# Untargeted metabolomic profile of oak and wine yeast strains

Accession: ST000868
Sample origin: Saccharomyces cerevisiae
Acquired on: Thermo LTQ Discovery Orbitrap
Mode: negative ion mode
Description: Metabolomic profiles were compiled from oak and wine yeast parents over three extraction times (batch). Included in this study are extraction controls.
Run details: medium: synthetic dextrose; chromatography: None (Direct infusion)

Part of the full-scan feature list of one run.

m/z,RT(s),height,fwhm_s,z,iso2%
654.653,3,1.6e5,3,-,-
163.713,3,1.0e5,3,-,-
163.751,3,9.7e4,3,-,-
72.776,3,5.8e4,8,-,-
72.771,3,4.9e4,4,-,-
163.689,3,4.7e4,4,-,-
163.659,3,3.0e4,3,-,-
655.176,3,4.6e5,2,-,-
654.941,3,3.4e5,3,-,-
654.893,3,3.1e5,3,-,-
654.702,4,1.4e5,3,-,-
72.769,4,5.4e4,4,-,-
163.698,4,4.7e4,4,-,-
72.759,4,4.2e4,5,-,-
395.246,4,3.4e4,3,-,-
654.929,4,4.2e5,5,-,-
655.039,4,3.0e5,7,-,-
654.800,4,1.6e5,2,-,-
163.725,4,8.7e4,4,-,-
163.729,4,7.5e4,8,-,-
72.764,4,5.1e4,4,-,-
81.647,4,2.3e4,4,-,-
96.960,5,5.3e6,1,-,-
655.484,5,2.9e5,4,-,-
326.598,5,2.1e5,7,-,-
314.864,5,1.2e5,4,-,-
259.022,5,9.0e4,13,-,-
163.869,5,6.2e4,5,-,-
163.916,5,5.4e4,3,-,-
163.904,5,4.5e4,5,-,-
194.946,5,3.7e4,2,-,-
178.963,5,3.6e4,6,-,-
338.989,6,8.7e4,3,-,-
163.886,6,6.2e4,2,-,-
72.838,6,4.6e4,5,-,-
217.012,6,4.5e4,2,-,-
143.108,6,5.9e4,24,-,-
775.463,6,4.9e4,3,-,-
332.847,6,4.8e4,6,-,-
655.657,7,3.0e5,4,-,-
655.777,7,2.7e5,3,-,-
655.566,7,2.2e5,5,-,-
655.706,7,1.7e5,4,-,-
163.895,7,1.1e5,2,-,-
655.990,7,9.8e4,5,-,-
72.840,7,7.8e4,2,-,-
72.843,7,6.5e4,3,-,-
677.497,7,6.4e4,15,-,-
72.845,7,5.9e4,4,-,-
72.861,7,5.6e4,2,-,-
72.839,7,5.4e4,4,-,-
72.849,7,4.7e4,2,-,-
163.948,7,4.5e4,3,-,-
72.851,7,3.8e4,4,-,-
404.044,7,3.3e4,9,-,-
311.169,7,1.6e5,11,-,-
163.890,7,9.1e4,2,-,-
163.772,7,8.0e4,5,-,-
72.853,7,4.5e4,3,-,-
369.039,7,3.6e4,4,-,-
196.494,7,2.7e4,5,-,-
655.458,8,2.8e5,4,-,-
299.259,8,1.3e5,8,-,-
466.774,8,1.2e5,4,-,-
339.200,8,3.8e4,6,-,-
96.960,8,1.3e7,8,-,-
227.202,8,1.4e6,8,1,-
89.025,8,4.6e5,5,-,-
216.909,8,4.5e5,8,-,-
330.851,8,2.7e5,6,-,-
281.248,8,1.9e5,7,-,-
326.608,8,1.8e5,3,-,-
265.148,8,1.5e5,6,-,-
271.228,8,1.4e5,8,-,-
352.833,8,1.4e5,7,-,-
143.035,8,1.1e5,17,-,-
98.965,8,1.1e5,7,-,-
163.798,8,1.0e5,13,-,-
97.960,8,9.7e4,7,-,-
87.009,8,9.5e4,15,-,-
81.953,8,5.5e4,6,-,-
163.865,8,5.2e4,4,-,-
314.877,8,4.5e4,6,-,-
428.819,8,3.8e4,4,-,-
655.230,9,3.2e5,8,-,-
655.069,9,2.7e5,4,-,-
163.745,9,8.2e4,3,-,-
218.905,9,5.6e4,8,-,-
163.852,9,5.2e4,3,-,-
679.527,9,5.1e4,7,-,-
163.715,9,4.1e4,3,-,-
59.014,9,2.0e5,14,-,-
171.139,9,1.7e5,9,-,-
119.035,9,1.5e5,16,-,-
654.470,9,6.6e4,3,-,-
163.731,9,5.5e4,3,-,-
72.759,9,4.5e4,2,-,-
699.681,9,4.3e4,7,-,-
81.650,9,2.1e4,4,-,-
194.928,10,2.9e6,7,-,-
79.958,10,1.3e6,7,-,-
98.956,10,5.4e5,9,-,-
368.807,10,4.6e5,7,-,-
196.923,10,2.3e5,5,-,-
91.040,10,1.9e5,9,-,-
78.959,10,1.6e5,10,-,-
199.170,10,1.3e5,9,-,-
325.184,10,9.9e4,9,-,-
234.883,10,9.8e4,8,-,-
370.804,10,9.6e4,7,-,-
163.825,10,6.4e4,6,-,-
195.679,10,6.0e4,8,-,-
297.153,10,5.8e4,9,-,-
195.927,10,4.5e4,5,-,-
196.932,10,4.4e4,6,-,-
232.883,10,2.7e6,8,-,-
654.951,10,3.6e5,3,-,-
654.857,10,2.3e5,4,-,-
326.587,10,2.1e5,8,-,-
234.878,10,1.5e5,7,-,-
504.729,10,1.3e5,5,-,-
253.217,10,8.7e4,7,-,-
488.755,10,6.3e4,5,-,-
72.816,10,4.8e4,6,-,-
72.769,10,4.7e4,2,-,-
72.760,10,4.3e4,3,-,-
421.226,10,4.0e4,6,-,-
655.184,11,5.2e5,5,3,-
163.802,11,1.3e5,6,-,-
654.783,11,1.0e5,3,-,-
654.638,11,9.0e4,2,-,-
130.088,11,4.7e4,9,-,-
233.883,11,3.9e4,8,-,-
88.041,11,3.5e4,6,-,-
72.757,11,3.4e4,3,-,-
655.249,11,3.3e5,4,-,-
71.014,11,2.3e5,16,-,-
326.580,11,1.8e5,3,-,-
163.854,11,9.3e4,9,-,-
102.056,11,8.5e4,12,-,-
163.826,11,8.1e4,7,-,-
215.033,11,4.0e4,9,-,-
326.548,11,3.6e4,4,-,-
194.937,12,6.5e5,8,-,-
96.970,12,5.2e5,12,-,-
314.979,12,2.3e5,13,-,-
495.042,12,2.3e5,11,-,-
163.858,12,9.9e4,4,-,-
163.862,12,7.7e4,7,-,-
72.840,12,7.4e4,4,-,-
72.831,12,6.1e4,4,-,-
310.012,12,4.4e4,5,-,-
180.060,12,4.4e4,8,-,-
506.726,12,4.3e4,6,-,-
775.464,12,4.3e4,5,-,-
434.929,12,4.1e4,6,-,-
321.188,12,2.8e4,6,-,-
655.690,12,4.0e5,3,-,-
655.472,12,2.6e5,4,3,-
655.769,12,2.2e5,2,-,-
224.948,12,1.6e5,9,-,-
326.564,12,1.5e5,5,-,-
655.834,12,1.1e5,3,-,-
206.937,12,1.1e5,10,-,-
326.576,12,1.1e5,4,-,-
163.910,12,9.7e4,4,-,-
163.871,12,7.7e4,7,-,-
96.958,12,7.6e4,7,-,-
72.851,12,6.6e4,2,-,-
406.763,12,6.3e4,6,-,-
72.847,12,5.3e4,2,-,-
72.836,12,4.6e4,2,-,-
229.012,12,3.7e4,5,-,-
216.919,12,3.7e4,7,-,-
254.865,12,3.4e4,7,-,-
655.105,13,4.4e5,5,2,-
232.893,13,3.0e5,10,-,-
655.002,13,2.3e5,3,-,-
254.958,13,9.6e4,10,-,-
163.794,13,8.1e4,2,-,-
72.806,13,7.4e4,6,-,-
72.813,13,6.2e4,10,-,-
280.985,13,4.7e4,13,-,-
390.789,13,3.7e4,4,-,-
277.023,13,6.3e5,6,-,-
146.046,13,3.6e5,10,-,-
655.264,13,2.5e5,3,-,-
450.902,13,1.7e5,9,-,-
306.076,13,9.0e4,12,-,-
272.056,13,6.5e4,6,-,-
397.075,13,6.5e4,7,-,-
116.072,13,3.9e4,10,-,-
270.839,14,1.4e5,11,-,-
325.125,14,9.5e4,5,-,-
163.760,14,5.9e4,4,-,-
452.899,14,4.3e4,7,-,-
72.781,14,4.1e4,2,-,-
157.124,14,3.7e4,5,-,-
127.052,14,3.0e4,6,-,-
194.947,14,1.0e5,11,-,-
184.002,14,8.9e4,7,-,-
163.737,14,6.7e4,4,-,-
72.774,14,6.6e4,4,-,-
163.702,14,5.6e4,4,-,-
72.763,14,5.1e4,8,-,-
232.902,14,4.8e4,14,-,-
654.159,14,2.8e4,4,-,-
654.872,15,2.7e5,4,2,-
174.089,15,1.2e5,9,-,-
132.031,15,8.2e4,6,-,-
308.795,15,6.4e4,6,-,-
179.056,15,6.3e5,15,-,-
277.033,15,4.4e5,7,1,-
145.062,15,3.2e5,14,-,-
359.119,15,3.2e5,6,1,-
655.499,15,3.0e5,4,-,-
134.916,15,1.9e5,10,-,-
168.991,15,1.3e5,7,-,-
217.012,15,1.0e5,8,-,-
158.970,15,9.2e4,3,-,-
679.520,15,5.2e4,4,-,-
270.849,15,4.7e4,10,-,-
354.152,15,4.0e4,6,-,-
224.957,15,3.2e4,4,-,-
281.969,15,2.6e4,4,-,-
244.893,16,5.9e4,7,-,-
72.760,16,5.3e4,14,-,-
319.925,16,3.7e4,6,-,-
195.669,16,3.1e4,4,-,-
131.083,16,1.2e5,17,-,-
95.014,16,9.8e4,22,-,-
532.997,16,4.5e4,7,-,-
655.310,17,3.1e5,4,-,-
655.275,17,2.6e5,4,-,-
654.721,17,1.6e5,2,-,-
163.754,17,8.8e4,6,-,-
163.721,17,5.0e4,13,-,-
334.925,17,3.4e4,6,-,-
655.160,17,4.2e5,2,-,-
655.250,17,4.2e5,7,-,-
156.991,17,1.3e5,8,-,-
654.888,17,1.2e5,9,-,-
352.936,17,9.4e4,11,-,-
163.841,17,9.1e4,3,-,-
366.109,17,7.1e4,10,-,-
163.836,17,7.0e4,5,-,-
72.846,17,6.5e4,4,-,-
131.035,17,5.8e4,12,-,-
163.910,17,5.3e4,4,-,-
72.820,17,5.0e4,12,-,-
254.968,17,4.2e4,7,-,-
72.821,17,4.2e4,6,-,-
149.046,17,3.1e4,8,-,-
367.105,18,2.9e5,9,1,-
655.448,18,2.4e5,4,-,-
190.883,18,4.3e4,6,-,-
655.401,18,3.2e5,7,-,-
655.581,18,2.1e5,7,-,-
655.706,18,8.5e4,5,-,-
173.105,18,5.6e4,17,-,-
307.085,18,4.6e4,4,-,-
654.616,18,4.2e4,4,-,-
326.602,19,1.8e5,6,-,-
654.661,19,1.1e5,5,-,-
326.621,19,8.3e4,5,-,-
163.671,19,5.5e4,5,-,-
654.927,19,4.3e5,3,-,-
72.751,19,5.2e4,4,-,-
72.767,19,5.0e4,3,-,-
72.745,19,4.3e4,4,-,-
195.672,19,3.5e4,4,-,-
93.035,19,2.7e4,6,-,-
159.007,20,1.4e5,15,-,-
655.735,20,1.1e5,3,-,-
272.828,20,5.8e4,14,-,-
163.855,20,4.6e4,2,-,-
232.929,20,4.3e4,12,-,-
236.056,20,4.0e4,13,-,-
163.871,20,3.5e4,4,-,-
654.909,20,4.3e5,3,-,-
655.174,20,3.0e5,10,-,-
655.144,20,2.9e5,5,-,-
326.608,20,1.8e5,4,-,-
163.726,20,9.5e4,6,-,-
72.771,20,6.7e4,11,-,-
72.764,20,6.5e4,15,-,-
72.757,20,4.9e4,11,-,-
485.872,20,4.5e4,11,-,-
356.967,20,3.3e4,4,-,-
655.129,21,3.0e5,3,-,-
163.781,21,1.0e5,13,-,-
163.697,21,7.4e4,7,-,-
72.754,21,4.1e4,12,-,-
72.731,21,2.5e4,3,-,-
163.750,21,1.2e5,6,-,-
654.486,21,8.2e4,9,-,-
72.778,21,7.0e4,10,-,-
195.684,21,5.4e4,4,-,-
141.090,21,3.5e4,12,-,-
163.664,21,2.3e4,3,-,-
655.051,22,3.2e5,4,-,-
163.747,22,1.1e5,14,-,-
163.757,22,7.8e4,7,-,-
72.781,22,6.0e4,8,-,-
655.508,22,2.4e5,4,-,-
163.844,22,5.1e4,3,-,-
654.612,23,1.1e5,5,-,-
163.734,23,1.0e5,3,-,-
163.710,23,7.9e4,5,-,-
72.756,23,6.3e4,13,-,-
163.675,23,6.1e4,5,-,-
272.838,23,5.6e4,7,-,-
72.764,23,5.4e4,5,-,-
72.747,23,4.9e4,9,-,-
72.750,23,4.4e4,3,-,-
654.931,23,4.9e5,3,-,-
654.831,23,3.6e5,6,2,-
163.700,23,9.6e4,7,-,-
163.715,23,8.5e4,10,-,-
654.518,23,7.2e4,9,-,-
163.740,23,7.0e4,12,-,-
195.680,23,6.4e4,17,-,-
154.916,23,5.8e4,13,-,-
72.760,23,5.6e4,6,-,-
163.694,23,4.0e4,4,-,-
192.066,23,2.2e4,4,-,-
654.554,24,1.5e5,6,-,-
326.570,24,1.3e5,4,-,-
160.950,24,6.5e4,12,-,-
72.769,24,5.4e4,15,-,-
163.659,24,4.1e4,6,-,-
72.733,24,3.0e4,7,-,-
236.861,24,2.5e5,11,-,-
157.064,24,1.6e5,15,-,-
198.905,24,1.4e5,10,-,-
115.017,24,1.4e5,11,-,-
220.887,24,1.0e5,9,-,-
72.808,24,7.5e4,2,-,-
336.817,24,6.9e4,8,-,-
196.963,24,6.7e4,8,-,-
116.960,24,6.4e4,11,-,-
238.859,24,4.6e4,11,-,-
180.988,24,4.4e4,6,-,-
163.730,25,6.6e4,7,-,-
327.302,25,4.8e4,3,-,-
163.704,25,4.5e4,5,-,-
654.996,25,3.2e5,2,3,-
163.776,25,1.1e5,5,-,-
163.790,25,9.9e4,5,-,-
163.721,25,7.7e4,6,-,-
195.677,25,7.0e4,8,-,-
163.888,25,3.7e4,4,-,-
199.170,25,2.7e4,7,-,-
326.588,26,1.9e5,4,-,-
163.709,26,5.9e4,3,-,-
139.017,26,3.2e4,5,-,-
87.308,26,2.4e4,5,-,-
654.948,26,3.7e5,3,-,-
654.805,26,1.4e5,5,-,-
163.760,26,9.9e4,8,-,-
72.772,26,9.1e4,3,-,-
163.690,26,5.8e4,7,-,-
72.778,26,4.6e4,5,-,-
699.654,26,4.5e4,5,-,-
182.931,26,4.3e4,6,-,-
72.736,26,2.7e4,6,-,-
655.228,27,3.6e5,6,-,-
163.798,27,1.1e5,9,-,-
163.767,27,9.5e4,10,-,-
326.625,27,3.5e4,4,-,-
654.729,27,2.1e5,3,-,-
163.794,27,1.0e5,18,-,-
679.493,27,5.9e4,12,-,-
655.047,27,2.9e5,6,-,-
97.030,27,3.5e4,4,-,-
655.448,28,2.5e5,6,-,-
655.723,28,8.4e4,2,-,-
236.056,28,4.0e4,10,-,-
93.035,28,3.6e4,4,-,-
137.028,28,2.8e4,3,-,-
655.255,28,2.5e5,3,-,-
655.299,29,3.5e5,6,-,-
163.833,29,1.1e5,5,-,-
72.833,29,6.4e4,2,-,-
163.875,29,6.0e4,2,-,-
163.880,29,5.6e4,3,-,-
163.885,29,4.9e4,3,-,-
655.623,29,2.4e5,2,-,-
326.579,29,2.1e5,16,-,-
163.866,29,9.0e4,4,-,-
163.895,29,5.4e4,3,-,-
163.931,29,4.8e4,3,-,-
163.907,29,4.8e4,4,-,-
655.739,30,1.1e5,2,-,-
163.845,30,1.0e5,6,-,-
163.850,30,8.5e4,4,-,-
72.839,30,6.4e4,4,-,-
654.947,30,4.1e5,4,1,-
163.713,31,7.6e4,2,-,-
163.706,31,6.6e4,2,-,-
